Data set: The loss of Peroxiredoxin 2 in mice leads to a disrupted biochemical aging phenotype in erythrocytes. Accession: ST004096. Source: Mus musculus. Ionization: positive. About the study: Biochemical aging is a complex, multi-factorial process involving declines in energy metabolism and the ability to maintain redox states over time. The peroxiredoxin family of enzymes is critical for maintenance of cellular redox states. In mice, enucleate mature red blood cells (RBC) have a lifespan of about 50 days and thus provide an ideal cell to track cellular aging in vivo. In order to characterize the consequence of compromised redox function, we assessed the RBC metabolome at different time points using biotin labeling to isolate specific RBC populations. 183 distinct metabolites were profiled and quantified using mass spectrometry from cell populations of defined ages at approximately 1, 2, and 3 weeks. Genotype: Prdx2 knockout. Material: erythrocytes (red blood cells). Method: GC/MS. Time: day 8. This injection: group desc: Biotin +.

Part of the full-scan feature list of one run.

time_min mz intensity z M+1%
10.04 146.3 4.5e5 - -
10.04 130.0 4.2e5 - -
10.04 103.0 3.9e5 1 13
10.04 133.1 3.0e5 - -
10.04 145.5 2.6e5 - -
10.05 124.6 2.6e5 - -
10.12 73.0 6.1e5 - -
10.13 142.2 3.9e5 1 17
10.52 73.0 1.1e6 1 9
10.61 92.1 3.0e6 1 8
10.61 91.1 2.4e6 - -
10.61 57.1 3.8e5 1 9
10.61 246.3 3.5e5 1 27
10.62 105.1 3.4e5 - -
10.74 73.0 2.5e6 1 9
10.74 174.2 1.6e6 1 19
10.74 317.3 8.4e5 - -
10.74 156.2 6.5e5 1 14
10.74 230.2 3.8e5 1 18
10.74 318.2 3.8e5 1 33
11.37 73.0 1.7e6 - -
11.37 117.0 1.2e6 1 6
11.37 313.3 1.0e6 1 23
11.37 75.0 9.1e5 1 9
11.37 129.0 5.2e5 - -
11.37 132.1 4.2e5 - -
11.37 145.1 3.7e5 1 20
11.37 55.1 2.6e5 - -
11.55 73.1 5.8e5 1 10
11.55 147.1 4.0e5 - -
11.55 217.2 3.2e5 1 18
11.62 274.3 6.1e5 1 30
11.62 133.1 4.4e5 - -
11.62 90.2 3.2e5 - -
11.63 92.1 4.0e6 1 8
11.63 91.1 3.3e6 - -
11.63 57.1 4.6e5 - -
11.63 71.1 3.4e5 - -
11.63 55.1 3.0e5 - -
11.93 211.1 3.6e5 1 23
